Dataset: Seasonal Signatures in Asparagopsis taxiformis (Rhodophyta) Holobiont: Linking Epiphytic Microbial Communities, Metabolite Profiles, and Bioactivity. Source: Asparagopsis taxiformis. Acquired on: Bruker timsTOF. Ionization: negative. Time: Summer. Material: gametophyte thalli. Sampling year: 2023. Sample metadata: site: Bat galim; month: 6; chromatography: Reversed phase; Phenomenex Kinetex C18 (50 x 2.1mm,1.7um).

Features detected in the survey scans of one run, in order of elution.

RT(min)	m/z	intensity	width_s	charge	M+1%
8.39	433.3326	5.4e3	7	-	-
8.39	424.9355	3.5e3	5	-	-
8.43	387.7398	1.0e4	6	-	-
8.43	385.7415	9.2e3	6	-	-
8.43	389.7374	5.4e3	6	-	-
8.45	281.2493	1.1e4	15	1	20
8.45	372.8233	8.3e3	11	-	-
8.45	359.8156	3.1e3	8	-	-
8.47	431.6894	3.8e4	7	1	9
8.47	429.6913	2.7e4	7	-	-
8.47	427.6932	6.5e3	7	-	-
8.47	435.6855	5.5e3	7	-	-
8.49	908.8288	6.2e3	14	-	-
8.49	320.8961	5.1e3	12	-	-
8.49	526.7191	4.5e3	5	-	-
8.49	528.7170	4.3e3	5	-	-
8.51	126.9052	7.7e5	158	-	-
8.51	241.2177	1.4e5	6	1	16
8.51	216.8334	1.4e4	7	-	-
8.51	872.8517	1.1e4	12	1	25
8.51	764.9216	1.0e4	7	1	24
8.51	846.8454	8.6e3	7	-	-
8.51	218.8313	7.7e3	7	-	-
8.51	214.8351	7.5e3	7	-	-
8.51	160.8433	6.7e3	6	-	-
8.51	844.8473	5.4e3	7	-	-
8.51	372.6732	4.2e3	7	-	-
8.51	158.8451	3.1e3	7	-	-
8.54	521.5850	1.3e4	6	-	-
8.54	523.5825	1.1e4	6	-	-
8.54	269.8236	1.0e4	6	-	-
8.54	525.5810	5.0e3	6	-	-
8.54	252.7520	4.4e3	6	-	-
8.54	250.7537	4.1e3	6	-	-
8.54	954.7768	4.0e3	9	-	-
8.54	952.7781	3.6e3	10	-	-
8.54	487.1936	3.4e3	7	-	-
8.54	918.8579	3.3e3	6	-	-
8.54	489.1910	3.3e3	10	-	-
8.57	353.3067	1.8e4	7	1	22
8.57	239.2022	3.8e3	6	-	-
8.63	506.8593	4.6e3	10	-	-
8.63	641.0404	3.7e3	7	-	-
8.65	429.2479	4.7e3	82	1	35
8.65	504.8617	4.0e3	10	-	-
8.66	484.3066	5.8e3	5	-	-
8.66	513.5967	4.4e3	4	-	-
8.68	509.6002	8.9e3	4	-	-
8.68	511.5985	8.3e3	4	-	-
8.68	800.8986	7.9e3	18	1	26
8.68	507.6025	4.4e3	4	-	-
8.70	552.8485	4.1e3	6	-	-
8.70	465.3067	3.5e3	6	-	-
8.70	554.8455	3.0e3	7	-	-
8.72	279.2337	2.1e4	7	1	19
8.72	734.9104	4.0e3	6	-	-
8.76	306.2002	8.8e3	37	-	-
8.78	352.3229	2.0e4	7	1	27
8.78	412.3439	1.2e4	7	-	-
8.78	334.3121	4.3e3	7	-	-
8.78	307.1961	3.4e3	35	-	-
8.80	351.2914	7.5e3	8	-	-
8.80	534.3034	4.8e3	5	-	-
8.80	332.7285	3.3e3	27	-	-
8.82	267.2336	2.6e4	11	1	19
8.82	866.8409	3.7e3	10	-	-
8.85	372.9639	5.1e4	6	1	15
8.85	370.9659	2.5e4	6	-	-
8.85	457.3330	1.2e4	6	-	-
8.85	350.3072	1.1e4	10	1	26
8.85	429.3390	1.0e4	6	-	-
8.85	403.3586	9.9e3	6	-	-
8.85	385.3481	9.6e3	6	-	-
8.85	428.3393	8.3e3	10	-	-
8.85	368.3175	3.5e3	10	-	-
8.85	414.3227	3.5e3	10	-	-
8.92	467.2320	4.7e3	74	-	-
8.94	728.9453	3.8e3	12	-	-
8.94	758.9116	3.3e3	12	-	-
8.98	345.0728	6.9e3	8	-	-
8.98	295.2265	4.9e3	5	-	-
8.98	683.3915	4.2e3	9	-	-
9.00	255.2335	9.9e5	7	1	16
9.00	585.5291	1.2e4	8	1	49
9.00	323.2208	5.9e3	5	-	-
9.00	337.2365	3.0e3	5	-	-
9.05	285.0692	6.1e3	6	-	-
9.05	283.0710	5.9e3	6	-	-
9.10	284.2602	9.4e3	31	1	23
9.10	676.2717	7.2e3	34	1	32
9.12	672.2941	5.6e3	15	1	29
9.15	408.2683	2.7e4	65	-	-
9.15	690.2846	2.4e4	31	1	33
9.15	658.2785	7.3e3	18	1	34
9.15	303.2338	3.1e3	8	-	-
9.17	331.0570	1.1e4	8	-	-
9.20	281.2493	1.7e5	8	1	20
9.20	506.3860	2.8e4	6	1	38
9.20	460.3803	2.2e4	6	-	-
9.20	469.2875	3.2e3	51	-	-
